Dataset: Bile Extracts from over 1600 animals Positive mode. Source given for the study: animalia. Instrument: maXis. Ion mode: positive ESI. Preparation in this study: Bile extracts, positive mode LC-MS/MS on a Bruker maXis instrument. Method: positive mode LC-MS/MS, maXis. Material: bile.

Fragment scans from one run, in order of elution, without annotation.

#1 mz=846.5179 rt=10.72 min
| mass | RA |
| ----- | ----- |
| 121.100 | 30 |
| 146.980 | 944 |
| 147.981 | 28 |
| 164.993 | 41 |
| 184.071 | 38 |
| 463.211 | 38 |
| 573.489 | 250 |
| 574.487 | 128 |
| 575.504 | 28 |
| 595.335 | 41 |
| 595.463 | 796 |
| 596.475 | 337 |
| 597.475 | 63 |
| 719.301 | 27 |
| 719.456 | 734 |
| 720.360 | 72 |
| 720.459 | 247 |
| 721.461 | 63 |
| 778.531 | 999 |
| 779.536 | 488 |
| 780.489 | 80 |
| 780.542 | 137 |

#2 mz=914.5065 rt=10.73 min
| mass | RA |
| ----- | ----- |
| 146.951 | 54 |
| 146.978 | 524 |
| 164.991 | 52 |
| 184.075 | 37 |
| 421.241 | 34 |
| 573.472 | 82 |
| 574.488 | 85 |
| 595.309 | 35 |
| 595.349 | 57 |
| 595.390 | 77 |
| 595.469 | 485 |
| 596.469 | 237 |
| 621.483 | 57 |
| 719.385 | 124 |
| 719.460 | 498 |
| 720.454 | 188 |
| 721.451 | 49 |
| 778.411 | 88 |
| 778.536 | 999 |
| 779.532 | 379 |
| 780.538 | 115 |
| 804.550 | 68 |

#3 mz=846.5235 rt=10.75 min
| mass | RA |
| ----- | ----- |
| 146.979 | 642 |
| 164.991 | 40 |
| 184.074 | 53 |
| 441.228 | 24 |
| 463.227 | 42 |
| 573.489 | 240 |
| 574.492 | 95 |
| 595.470 | 568 |
| 596.470 | 235 |
| 597.438 | 37 |
| 597.474 | 55 |
| 719.345 | 39 |
| 719.465 | 474 |
| 720.465 | 220 |
| 721.449 | 48 |
| 778.533 | 999 |
| 779.393 | 29 |
| 779.536 | 406 |
| 780.544 | 109 |
| 781.552 | 30 |
| 783.487 | 21 |

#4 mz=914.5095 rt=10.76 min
| mass | RA |
| ----- | ----- |
| 146.979 | 655 |
| 164.986 | 61 |
| 184.074 | 69 |
| 573.480 | 210 |
| 574.482 | 97 |
| 575.496 | 43 |
| 595.467 | 530 |
| 596.478 | 175 |
| 597.416 | 44 |
| 597.475 | 97 |
| 621.442 | 58 |
| 719.335 | 59 |
| 719.379 | 81 |
| 719.464 | 595 |
| 720.469 | 300 |
| 721.463 | 79 |
| 778.533 | 999 |
| 779.445 | 81 |
| 779.542 | 481 |
| 780.529 | 98 |
| 781.542 | 60 |
| 804.518 | 48 |

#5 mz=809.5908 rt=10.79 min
| mass | RA |
| ----- | ----- |
| 125.000 | 21 |
| 146.980 | 253 |
| 184.072 | 999 |
| 185.074 | 58 |
| 600.505 | 50 |
| 601.506 | 33 |
| 621.484 | 36 |
| 622.489 | 169 |
| 623.492 | 101 |
| 624.493 | 28 |
| 746.485 | 81 |
| 747.486 | 62 |
| 805.559 | 89 |
| 806.564 | 43 |
| 807.552 | 23 |

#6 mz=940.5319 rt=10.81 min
| mass | RA |
| ----- | ----- |
| 146.978 | 580 |
| 313.266 | 38 |
| 489.246 | 69 |
| 599.500 | 124 |
| 600.520 | 73 |
| 619.480 | 44 |
| 621.383 | 46 |
| 621.484 | 758 |
| 622.383 | 37 |
| 622.496 | 270 |
| 623.499 | 97 |
| 719.483 | 42 |
| 745.477 | 619 |
| 746.487 | 394 |
| 747.465 | 79 |
| 778.488 | 57 |
| 779.514 | 36 |
| 804.362 | 71 |
| 804.554 | 999 |
| 805.555 | 510 |
| 806.557 | 243 |
| 869.675 | 53 |

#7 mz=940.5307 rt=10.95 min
| mass | RA |
| ----- | ----- |
| 146.979 | 416 |
| 313.277 | 50 |
| 489.239 | 41 |
| 595.474 | 45 |
| 599.473 | 78 |
| 600.464 | 55 |
| 621.488 | 456 |
| 622.496 | 161 |
| 623.509 | 96 |
| 719.453 | 38 |
| 745.349 | 48 |
| 745.486 | 487 |
| 746.471 | 187 |
| 747.512 | 69 |
| 778.542 | 57 |
| 779.529 | 71 |
| 804.380 | 59 |
| 804.549 | 999 |
| 805.417 | 43 |
| 805.561 | 503 |
| 806.560 | 122 |
| 807.570 | 41 |

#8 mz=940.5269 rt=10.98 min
| mass | RA |
| ----- | ----- |
| 146.981 | 528 |
| 184.071 | 84 |
| 239.225 | 47 |
| 313.258 | 62 |
| 490.249 | 50 |
| 599.510 | 131 |
| 600.502 | 92 |
| 621.390 | 80 |
| 621.489 | 580 |
| 622.434 | 86 |
| 622.484 | 378 |
| 623.507 | 85 |
| 745.334 | 58 |
| 745.441 | 231 |
| 745.482 | 484 |
| 746.412 | 98 |
| 746.482 | 302 |
| 747.479 | 85 |
| 804.401 | 59 |
| 804.553 | 999 |
| 805.560 | 543 |
| 806.550 | 161 |

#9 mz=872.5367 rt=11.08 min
| mass | RA |
| ----- | ----- |
| 146.981 | 572 |
| 164.987 | 41 |
| 184.055 | 48 |
| 184.076 | 79 |
| 298.151 | 67 |
| 313.267 | 74 |
| 441.232 | 44 |
| 489.232 | 39 |
| 599.488 | 106 |
| 600.508 | 86 |
| 621.479 | 725 |
| 622.476 | 247 |
| 623.483 | 72 |
| 745.474 | 628 |
| 746.417 | 63 |
| 746.479 | 239 |
| 747.462 | 64 |
| 804.363 | 46 |
| 804.549 | 999 |
| 805.410 | 45 |
| 805.549 | 552 |
| 806.550 | 123 |

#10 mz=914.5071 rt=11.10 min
| mass | RA |
| ----- | ----- |
| 146.980 | 747 |
| 184.072 | 105 |
| 573.487 | 92 |
| 575.478 | 132 |
| 575.512 | 141 |
| 595.465 | 355 |
| 596.466 | 109 |
| 597.484 | 342 |
| 598.480 | 110 |
| 719.459 | 400 |
| 720.446 | 126 |
| 720.475 | 148 |
| 721.472 | 364 |
| 722.483 | 126 |
| 778.386 | 92 |
| 778.423 | 125 |
| 778.533 | 999 |
| 779.536 | 306 |
| 780.461 | 130 |
| 780.545 | 775 |
| 781.496 | 170 |
| 781.562 | 240 |

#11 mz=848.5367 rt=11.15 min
| mass | RA |
| ----- | ----- |
| 146.980 | 999 |
| 164.990 | 103 |
| 184.073 | 75 |
| 573.480 | 144 |
| 574.490 | 82 |
| 575.496 | 186 |
| 576.512 | 91 |
| 595.467 | 435 |
| 596.474 | 192 |
| 597.481 | 496 |
| 598.491 | 179 |
| 719.460 | 301 |
| 720.462 | 173 |
| 721.479 | 490 |
| 722.483 | 219 |
| 723.478 | 62 |
| 778.407 | 53 |
| 778.535 | 594 |
| 779.531 | 314 |
| 780.548 | 900 |
| 781.558 | 438 |
| 782.558 | 165 |

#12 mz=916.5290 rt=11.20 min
| mass | RA |
| ----- | ----- |
| 146.980 | 828 |
| 164.994 | 63 |
| 573.493 | 55 |
| 575.449 | 57 |
| 575.509 | 156 |
| 576.506 | 68 |
| 595.468 | 234 |
| 596.476 | 95 |
| 597.486 | 382 |
| 598.416 | 56 |
| 598.481 | 177 |
| 719.462 | 264 |
| 720.465 | 143 |
| 721.475 | 346 |
| 722.483 | 236 |
| 778.537 | 364 |
| 779.456 | 76 |
| 779.540 | 199 |
| 780.551 | 999 |
| 781.557 | 324 |
| 782.552 | 155 |
| 850.668 | 50 |

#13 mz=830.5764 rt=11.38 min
| mass | RA |
| ----- | ----- |
| 146.981 | 999 |
| 164.992 | 83 |
| 184.072 | 114 |
| 256.113 | 43 |
| 339.293 | 67 |
| 515.246 | 55 |
| 583.474 | 43 |
| 625.528 | 199 |
| 626.526 | 98 |
| 645.492 | 191 |
| 646.496 | 98 |
| 647.510 | 823 |
| 648.512 | 347 |
| 649.513 | 76 |
| 766.533 | 50 |
| 769.485 | 75 |
| 770.496 | 42 |
| 771.499 | 516 |
| 772.503 | 179 |
| 773.511 | 71 |
| 828.554 | 70 |
| 830.570 | 357 |

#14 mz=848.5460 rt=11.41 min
| mass | RA |
| ----- | ----- |
| 146.981 | 903 |
| 164.993 | 53 |
| 184.071 | 38 |
| 573.495 | 47 |
| 575.505 | 215 |
| 576.507 | 103 |
| 595.476 | 165 |
| 596.485 | 65 |
| 597.487 | 544 |
| 598.496 | 235 |
| 599.501 | 46 |
| 719.472 | 123 |
| 720.480 | 67 |
| 721.485 | 613 |
| 722.472 | 179 |
| 723.488 | 56 |
| 778.547 | 181 |
| 779.543 | 85 |
| 780.396 | 46 |
| 780.559 | 999 |
| 781.560 | 417 |
| 782.564 | 164 |

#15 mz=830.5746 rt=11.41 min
| mass | RA |
| ----- | ----- |
| 146.982 | 999 |
| 164.993 | 77 |
| 184.074 | 174 |
| 339.285 | 44 |
| 441.229 | 41 |
| 515.261 | 51 |
| 561.493 | 38 |
| 625.530 | 182 |
| 626.530 | 78 |
| 645.492 | 186 |
| 646.492 | 86 |
| 647.391 | 67 |
| 647.507 | 878 |
| 648.507 | 365 |
| 649.514 | 166 |
| 766.528 | 60 |
| 769.493 | 90 |
| 771.490 | 379 |
| 772.493 | 182 |
| 773.502 | 58 |
| 828.563 | 74 |
| 830.570 | 449 |

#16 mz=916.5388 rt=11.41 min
| mass | RA |
| ----- | ----- |
| 146.982 | 734 |
| 148.958 | 34 |
| 573.492 | 42 |
| 575.512 | 188 |
| 576.511 | 48 |
| 595.423 | 54 |
| 595.479 | 97 |
| 596.459 | 47 |
| 597.490 | 434 |
| 598.489 | 223 |
| 719.469 | 122 |
| 720.465 | 56 |
| 721.484 | 470 |
| 722.486 | 277 |
| 723.489 | 80 |
| 778.539 | 202 |
| 779.532 | 113 |
| 780.386 | 46 |
| 780.440 | 80 |
| 780.552 | 999 |
| 781.566 | 492 |
| 782.543 | 101 |

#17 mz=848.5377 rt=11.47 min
| mass | RA |
| ----- | ----- |
| 146.979 | 701 |
| 164.990 | 49 |
| 184.075 | 25 |
| 573.489 | 44 |
| 575.502 | 215 |
| 576.509 | 79 |
| 595.472 | 120 |
| 596.474 | 47 |
| 597.484 | 549 |
| 598.485 | 212 |
| 599.501 | 49 |
| 719.461 | 98 |
| 720.469 | 36 |
| 721.357 | 51 |
| 721.477 | 588 |
| 722.483 | 239 |
| 723.493 | 52 |
| 778.538 | 166 |
| 779.531 | 104 |
| 780.551 | 999 |
| 781.553 | 417 |
| 782.552 | 88 |

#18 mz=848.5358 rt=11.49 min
| mass | RA |
| ----- | ----- |
| 146.979 | 702 |
| 164.988 | 54 |
| 575.495 | 190 |
| 576.500 | 125 |
| 577.505 | 35 |
| 595.468 | 112 |
| 596.466 | 52 |
| 597.483 | 500 |
| 598.483 | 220 |
| 599.492 | 38 |
| 719.461 | 113 |
| 720.464 | 48 |
| 721.474 | 520 |
| 722.476 | 258 |
| 723.483 | 49 |
| 778.532 | 174 |
| 779.532 | 91 |
| 780.363 | 36 |
| 780.550 | 999 |
| 781.414 | 44 |
| 781.551 | 452 |
| 782.554 | 106 |

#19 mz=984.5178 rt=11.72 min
| mass | RA |
| ----- | ----- |
| 146.981 | 274 |
| 164.996 | 38 |
| 595.438 | 47 |
| 597.464 | 161 |
| 598.483 | 74 |
| 721.436 | 157 |
| 721.486 | 391 |
| 722.334 | 41 |
| 722.443 | 69 |
| 722.482 | 134 |
| 723.460 | 77 |
| 778.473 | 44 |
| 778.509 | 62 |
| 778.555 | 110 |
| 779.559 | 58 |
| 780.555 | 999 |
| 781.404 | 49 |
| 781.440 | 98 |
| 781.553 | 600 |
| 782.569 | 154 |
| 783.576 | 55 |
| 848.549 | 58 |

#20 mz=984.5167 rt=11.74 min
| mass | RA |
| ----- | ----- |
| 146.980 | 306 |
| 184.074 | 54 |
| 421.230 | 61 |
| 575.517 | 98 |
| 595.462 | 63 |
| 597.482 | 222 |
| 598.487 | 75 |
| 719.459 | 81 |
| 721.384 | 67 |
| 721.461 | 248 |
| 722.433 | 60 |
| 722.481 | 196 |
| 778.512 | 59 |
| 779.486 | 54 |
| 779.525 | 52 |
| 780.338 | 60 |
| 780.547 | 999 |
| 781.412 | 60 |
| 781.544 | 380 |
| 782.560 | 132 |
| 783.549 | 54 |
| 849.509 | 70 |

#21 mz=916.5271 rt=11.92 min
| mass | RA |
| ----- | ----- |
| 146.980 | 484 |
| 164.993 | 35 |
| 575.424 | 29 |
| 575.503 | 129 |
| 576.514 | 60 |
| 577.499 | 26 |
| 595.437 | 35 |
| 597.483 | 446 |
| 598.484 | 165 |
| 599.490 | 48 |
| 719.456 | 55 |
| 721.294 | 27 |
| 721.476 | 455 |
| 722.486 | 182 |
| 723.453 | 64 |
| 778.523 | 53 |
| 779.533 | 68 |
| 780.373 | 45 |
| 780.549 | 999 |
| 781.554 | 457 |
| 782.556 | 132 |
| 783.537 | 29 |

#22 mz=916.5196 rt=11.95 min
| mass | RA |
| ----- | ----- |
| 146.936 | 34 |
| 146.979 | 799 |
| 164.990 | 48 |
| 184.071 | 26 |
| 465.240 | 39 |
| 575.496 | 147 |
| 576.499 | 102 |
| 595.461 | 70 |
| 597.481 | 518 |
| 598.481 | 208 |
| 599.477 | 51 |
| 719.456 | 36 |
| 721.473 | 530 |
| 722.480 | 244 |
| 723.466 | 60 |
| 778.525 | 82 |
| 779.477 | 30 |
| 779.538 | 74 |
| 780.547 | 999 |
| 781.397 | 34 |
| 781.555 | 486 |
| 782.556 | 110 |

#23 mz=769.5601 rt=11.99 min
| mass | RA |
| ----- | ----- |
| 146.979 | 154 |
| 184.071 | 999 |
| 185.072 | 69 |
| 575.503 | 30 |
| 583.466 | 36 |
| 584.476 | 24 |
| 597.470 | 56 |
| 598.488 | 35 |
| 707.466 | 56 |
| 708.452 | 24 |
| 721.474 | 82 |
| 722.489 | 37 |
| 754.537 | 28 |
| 755.536 | 23 |
| 756.531 | 20 |
| 758.568 | 111 |
| 759.574 | 61 |
| 766.536 | 101 |
| 767.537 | 65 |

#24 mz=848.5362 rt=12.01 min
| mass | RA |
| ----- | ----- |
| 146.980 | 588 |
| 147.982 | 25 |
| 164.991 | 50 |
| 575.505 | 184 |
| 576.508 | 106 |
| 595.472 | 45 |
| 596.477 | 24 |
| 597.371 | 20 |
| 597.480 | 519 |
| 598.488 | 224 |
| 599.496 | 41 |
| 719.456 | 52 |
| 720.463 | 40 |
| 721.473 | 583 |
| 722.482 | 240 |
| 723.474 | 49 |
| 778.539 | 78 |
| 779.539 | 29 |
| 780.549 | 999 |
| 781.552 | 448 |
| 782.560 | 130 |
| 783.549 | 24 |

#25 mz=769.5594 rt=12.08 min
| mass | RA |
| ----- | ----- |
| 146.979 | 108 |
| 184.071 | 999 |
| 185.073 | 74 |
| 575.496 | 24 |
| 583.463 | 35 |
| 597.479 | 77 |
| 598.474 | 27 |
| 695.465 | 21 |
| 707.465 | 30 |
| 721.472 | 87 |
| 722.483 | 34 |
| 754.534 | 37 |
| 758.566 | 98 |
| 759.574 | 44 |
| 766.540 | 53 |
| 767.525 | 30 |

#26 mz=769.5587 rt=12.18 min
| mass | RA |
| ----- | ----- |
| 146.979 | 114 |
| 184.071 | 999 |
| 185.074 | 59 |
| 575.499 | 28 |
| 583.469 | 21 |
| 597.484 | 83 |
| 598.481 | 35 |
| 707.461 | 21 |
| 721.478 | 116 |
| 722.479 | 40 |
| 754.533 | 32 |
| 758.565 | 163 |
| 759.571 | 84 |
| 760.578 | 24 |
| 766.533 | 39 |
| 767.539 | 22 |

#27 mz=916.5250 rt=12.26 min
| mass | RA |
| ----- | ----- |
| 146.980 | 401 |
| 164.990 | 26 |
| 226.952 | 26 |
| 575.502 | 126 |
| 576.505 | 54 |
| 595.464 | 46 |
| 596.473 | 26 |
| 597.483 | 368 |
| 598.489 | 160 |
| 599.491 | 45 |
| 719.461 | 39 |
| 720.460 | 20 |
| 721.477 | 428 |
| 722.476 | 205 |
| 723.485 | 41 |
| 778.534 | 101 |
| 779.535 | 54 |
| 780.549 | 999 |
| 781.552 | 475 |
| 782.559 | 117 |
| 783.551 | 24 |
| 848.535 | 23 |

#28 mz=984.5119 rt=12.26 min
| mass | RA |
| ----- | ----- |
| 146.979 | 205 |
| 226.948 | 35 |
| 575.504 | 50 |
| 576.505 | 27 |
| 597.483 | 214 |
| 598.485 | 100 |
| 719.465 | 50 |
| 721.371 | 27 |
| 721.476 | 286 |
| 722.481 | 140 |
| 723.480 | 29 |
| 778.470 | 28 |
| 778.532 | 111 |
| 779.543 | 51 |
| 780.348 | 36 |
| 780.548 | 999 |
| 781.403 | 31 |
| 781.555 | 458 |
| 782.552 | 141 |
| 783.554 | 29 |
| 848.535 | 55 |
| 849.540 | 37 |

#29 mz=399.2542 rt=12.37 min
| mass | RA |
| ----- | ----- |
| 115.960 | 23 |
| 124.997 | 73 |
| 133.970 | 23 |
| 163.013 | 172 |
| 181.026 | 43 |
| 184.069 | 165 |
| 199.073 | 64 |
| 256.003 | 42 |
| 311.293 | 41 |
| 313.205 | 49 |
| 317.181 | 37 |
| 319.193 | 158 |
| 320.196 | 38 |
| 331.212 | 126 |
| 332.219 | 34 |
| 335.186 | 87 |
| 336.190 | 23 |
| 337.203 | 999 |
| 338.205 | 205 |
| 339.209 | 75 |
| 355.209 | 130 |
| 360.220 | 58 |

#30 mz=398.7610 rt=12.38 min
| mass | RA |
| ----- | ----- |
| 124.998 | 81 |
| 163.014 | 108 |
| 181.026 | 33 |
| 184.074 | 110 |
| 199.072 | 47 |
| 216.981 | 33 |
| 256.000 | 32 |
| 313.200 | 37 |
| 317.176 | 39 |
| 319.191 | 135 |
| 320.190 | 23 |
| 329.193 | 21 |
| 331.213 | 106 |
| 335.193 | 75 |
| 337.204 | 999 |
| 338.207 | 185 |
| 339.213 | 64 |
| 355.207 | 111 |
| 356.222 | 28 |
| 360.224 | 30 |

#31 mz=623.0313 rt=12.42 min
| mass | RA |
| ----- | ----- |
| 204.971 | 54 |
| 245.935 | 57 |
| 269.935 | 68 |
| 287.947 | 76 |
| 289.943 | 112 |
| 329.955 | 55 |
| 331.949 | 113 |
| 351.955 | 74 |
| 393.970 | 303 |
| 395.962 | 52 |
| 413.979 | 163 |
| 415.970 | 136 |
| 455.987 | 199 |
| 457.980 | 73 |
| 475.987 | 204 |
| 477.989 | 412 |
| 478.982 | 77 |
| 494.003 | 47 |
| 540.006 | 999 |
| 541.006 | 93 |
| 558.014 | 325 |
| 623.030 | 833 |

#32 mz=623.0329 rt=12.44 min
| mass | RA |
| ----- | ----- |
| 204.974 | 43 |
| 287.946 | 55 |
| 289.941 | 61 |
| 309.956 | 49 |
| 311.956 | 44 |
| 331.954 | 120 |
| 351.965 | 90 |
| 353.955 | 81 |
| 393.970 | 209 |
| 395.969 | 57 |
| 413.975 | 156 |
| 415.969 | 132 |
| 455.984 | 182 |
| 457.955 | 59 |
| 457.984 | 50 |
| 475.990 | 208 |
| 477.986 | 395 |
| 540.004 | 995 |
| 541.004 | 112 |
| 558.018 | 369 |
| 559.020 | 52 |
| 623.033 | 999 |

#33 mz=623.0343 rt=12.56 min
| mass | RA |
| ----- | ----- |
| 269.933 | 57 |
| 287.943 | 46 |
| 289.942 | 82 |
| 290.922 | 42 |
| 291.936 | 54 |
| 331.953 | 134 |
| 351.959 | 64 |
| 353.957 | 55 |
| 393.969 | 253 |
| 395.969 | 49 |
| 413.975 | 98 |
| 415.973 | 132 |
| 455.988 | 183 |
| 457.986 | 53 |
| 475.997 | 226 |
| 477.990 | 374 |
| 478.988 | 75 |
| 540.006 | 999 |
| 541.013 | 88 |
| 558.015 | 353 |
| 559.023 | 49 |
| 623.030 | 933 |

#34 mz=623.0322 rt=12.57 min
| mass | RA |
| ----- | ----- |
| 269.934 | 46 |
| 289.946 | 56 |
| 329.960 | 44 |
| 331.956 | 115 |
| 351.956 | 52 |
| 353.959 | 52 |
| 373.960 | 44 |
| 393.967 | 247 |
| 395.967 | 51 |
| 413.979 | 123 |
| 415.976 | 147 |
| 416.960 | 47 |
| 455.985 | 174 |
| 457.979 | 65 |
| 475.995 | 207 |
| 477.990 | 369 |
| 478.986 | 60 |
| 540.006 | 999 |
| 541.011 | 177 |
| 558.014 | 334 |
| 559.024 | 49 |
| 623.031 | 930 |

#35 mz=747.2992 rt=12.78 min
| mass | RA |
| ----- | ----- |
| 104.105 | 28 |
| 109.025 | 22 |
| 122.101 | 28 |
| 146.974 | 22 |
| 184.068 | 107 |
| 203.045 | 45 |
| 221.058 | 45 |
| 321.145 | 228 |
| 322.138 | 24 |
| 377.208 | 27 |
| 416.027 | 21 |
| 421.073 | 30 |
| 421.230 | 999 |
| 422.235 | 228 |
| 423.236 | 24 |
| 445.008 | 22 |
| 481.689 | 24 |
| 524.181 | 24 |
| 558.004 | 35 |
| 596.818 | 22 |
| 622.021 | 49 |

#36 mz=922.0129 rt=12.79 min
| mass | RA |
| ----- | ----- |
| 104.107 | 20 |
| 301.032 | 19 |
| 301.139 | 792 |
| 302.061 | 17 |
| 302.143 | 183 |
| 303.144 | 18 |
| 319.155 | 18 |
| 362.913 | 17 |
| 421.231 | 25 |
| 643.981 | 20 |
| 644.030 | 59 |
| 789.999 | 24 |
| 922.014 | 999 |

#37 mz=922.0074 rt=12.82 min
| mass | RA |
| ----- | ----- |
| 301.139 | 999 |
| 302.094 | 24 |
| 302.144 | 174 |
| 303.143 | 41 |
| 421.243 | 39 |
| 622.040 | 20 |
| 644.008 | 59 |
| 678.009 | 22 |
| 789.979 | 36 |
| 920.267 | 22 |
| 922.015 | 887 |

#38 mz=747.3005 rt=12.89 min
| mass | RA |
| ----- | ----- |
| 123.042 | 26 |
| 129.049 | 47 |
| 146.981 | 82 |
| 183.951 | 21 |
| 202.995 | 21 |
| 205.031 | 21 |
| 221.059 | 31 |
| 285.052 | 28 |
| 321.142 | 183 |
| 322.138 | 31 |
| 323.133 | 23 |
| 385.933 | 22 |
| 418.249 | 25 |
| 419.881 | 23 |
| 421.233 | 999 |
| 422.227 | 224 |
| 423.234 | 24 |
| 494.152 | 21 |
| 504.346 | 27 |
| 588.899 | 23 |
| 622.033 | 62 |
| 637.143 | 21 |

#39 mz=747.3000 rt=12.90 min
| mass | RA |
| ----- | ----- |
| 146.984 | 75 |
| 203.045 | 33 |
| 221.045 | 37 |
| 259.009 | 32 |
| 320.920 | 26 |
| 321.141 | 206 |
| 322.144 | 57 |
| 330.903 | 31 |
| 347.914 | 31 |
| 355.124 | 26 |
| 421.112 | 43 |
| 421.233 | 999 |
| 422.143 | 28 |
| 422.178 | 48 |
| 422.229 | 206 |
| 423.244 | 39 |
| 496.017 | 30 |
| 503.897 | 28 |
| 539.995 | 48 |
| 558.003 | 30 |
| 622.027 | 75 |

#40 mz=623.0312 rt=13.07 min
| mass | RA |
| ----- | ----- |
| 269.933 | 39 |
| 287.945 | 49 |
| 289.944 | 45 |
| 331.953 | 111 |
| 333.946 | 50 |
| 351.959 | 83 |
| 353.955 | 50 |
| 393.969 | 225 |
| 395.963 | 46 |
| 413.977 | 134 |
| 415.969 | 132 |
| 455.989 | 196 |
| 457.979 | 52 |
| 475.991 | 167 |
| 477.990 | 324 |
| 478.986 | 51 |
| 540.006 | 999 |
| 541.008 | 112 |
| 558.017 | 332 |
| 559.020 | 49 |
| 602.025 | 51 |
| 623.031 | 911 |

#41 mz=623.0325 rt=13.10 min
| mass | RA |
| ----- | ----- |
| 269.934 | 47 |
| 287.949 | 47 |
| 289.942 | 69 |
| 329.957 | 45 |
| 331.950 | 93 |
| 351.958 | 91 |
| 352.946 | 47 |
| 353.952 | 46 |
| 373.966 | 58 |
| 393.971 | 205 |
| 413.978 | 131 |
| 415.973 | 130 |
| 455.987 | 212 |
| 457.978 | 51 |
| 475.993 | 220 |
| 477.989 | 416 |
| 478.981 | 70 |
| 540.005 | 999 |
| 541.005 | 131 |
| 558.017 | 375 |
| 559.021 | 45 |
| 623.032 | 956 |

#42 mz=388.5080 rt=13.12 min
| mass | RA |
| ----- | ----- |
| 111.057 | 49 |
| 135.085 | 43 |
| 144.990 | 47 |
| 148.987 | 42 |
| 149.003 | 55 |
| 149.022 | 141 |
| 169.988 | 40 |
| 191.140 | 282 |
| 204.990 | 44 |
| 214.937 | 40 |
| 233.036 | 89 |
| 251.042 | 47 |
| 303.134 | 40 |
| 312.298 | 41 |
| 327.077 | 999 |
| 328.074 | 146 |
| 337.127 | 40 |
| 349.065 | 47 |
| 369.081 | 54 |

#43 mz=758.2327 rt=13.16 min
| mass | RA |
| ----- | ----- |
| 167.061 | 56 |
| 184.071 | 999 |
| 200.987 | 51 |
| 239.089 | 155 |
| 241.082 | 53 |
| 290.971 | 65 |
| 299.061 | 263 |
| 355.075 | 92 |
| 359.010 | 68 |
| 371.091 | 86 |
| 415.026 | 56 |
| 421.200 | 59 |
| 421.244 | 138 |
| 429.096 | 56 |
| 456.986 | 62 |
| 475.985 | 50 |
| 503.079 | 74 |
| 503.121 | 84 |
| 505.083 | 53 |
| 622.023 | 57 |

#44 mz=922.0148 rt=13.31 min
| mass | RA |
| ----- | ----- |
| 182.910 | 14 |
| 301.085 | 41 |
| 301.137 | 401 |
| 302.138 | 53 |
| 421.235 | 12 |
| 557.880 | 12 |
| 565.946 | 14 |
| 612.631 | 13 |
| 622.001 | 17 |
| 644.012 | 30 |
| 645.984 | 14 |
| 677.996 | 13 |
| 768.870 | 15 |
| 789.981 | 24 |
| 790.036 | 27 |
| 922.016 | 999 |

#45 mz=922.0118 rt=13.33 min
| mass | RA |
| ----- | ----- |
| 212.164 | 12 |
| 301.049 | 10 |
| 301.087 | 36 |
| 301.139 | 296 |
| 302.085 | 12 |
| 302.147 | 50 |
| 455.375 | 10 |
| 484.896 | 11 |
| 489.135 | 17 |
| 539.797 | 10 |
| 644.006 | 31 |
| 644.934 | 10 |
| 677.985 | 18 |
| 789.972 | 26 |
| 922.013 | 999 |

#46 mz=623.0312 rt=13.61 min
| mass | RA |
| ----- | ----- |
| 269.938 | 45 |
| 287.946 | 48 |
| 289.943 | 62 |
| 290.925 | 44 |
| 331.953 | 102 |
| 333.949 | 46 |
| 351.956 | 89 |
| 353.953 | 47 |
| 393.969 | 233 |
| 395.968 | 58 |
| 413.975 | 135 |
| 415.971 | 127 |
| 455.988 | 188 |
| 457.985 | 59 |
| 475.993 | 217 |
| 477.988 | 390 |
| 478.977 | 54 |
| 540.006 | 999 |
| 541.009 | 106 |
| 558.015 | 322 |
| 559.015 | 45 |
| 623.031 | 928 |

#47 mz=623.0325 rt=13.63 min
| mass | RA |
| ----- | ----- |
| 269.935 | 54 |
| 274.929 | 45 |
| 287.946 | 47 |
| 289.943 | 71 |
| 290.926 | 50 |
| 311.946 | 48 |
| 329.957 | 47 |
| 331.953 | 117 |
| 351.956 | 83 |
| 393.968 | 213 |
| 395.963 | 48 |
| 413.978 | 158 |
| 415.970 | 158 |
| 455.986 | 208 |
| 457.983 | 65 |
| 475.995 | 238 |
| 477.991 | 417 |
| 478.990 | 52 |
| 540.006 | 999 |
| 541.004 | 119 |
| 558.016 | 334 |
| 623.032 | 907 |

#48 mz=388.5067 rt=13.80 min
| mass | RA |
| ----- | ----- |
| 148.990 | 100 |
| 149.019 | 207 |
| 167.023 | 54 |
| 191.137 | 255 |
| 192.089 | 58 |
| 192.145 | 78 |
| 204.983 | 170 |
| 215.003 | 56 |
| 233.024 | 65 |
| 243.048 | 77 |
| 251.036 | 104 |
| 287.074 | 54 |
| 291.065 | 54 |
| 299.029 | 54 |
| 327.075 | 999 |
| 328.077 | 288 |
| 328.165 | 54 |
| 331.229 | 64 |
| 332.218 | 73 |
| 349.064 | 122 |

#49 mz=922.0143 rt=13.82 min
| mass | RA |
| ----- | ----- |
| 239.051 | 10 |
| 249.919 | 10 |
| 301.048 | 14 |
| 301.142 | 198 |
| 302.139 | 57 |
| 319.936 | 11 |
| 321.122 | 12 |
| 413.890 | 11 |
| 565.894 | 10 |
| 616.182 | 10 |
| 622.028 | 17 |
| 643.996 | 17 |
| 644.022 | 23 |
| 655.976 | 10 |
| 677.981 | 21 |
| 789.925 | 10 |
| 789.999 | 28 |
| 790.986 | 11 |
| 922.017 | 999 |

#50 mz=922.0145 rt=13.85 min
| mass | RA |
| ----- | ----- |
| 301.139 | 170 |
| 302.120 | 14 |
| 302.149 | 63 |
| 354.947 | 8 |
| 413.947 | 9 |
| 421.230 | 15 |
| 422.225 | 9 |
| 565.919 | 9 |
| 644.012 | 18 |
| 677.978 | 26 |
| 698.724 | 8 |
| 789.996 | 59 |
| 791.988 | 8 |
| 922.016 | 999 |
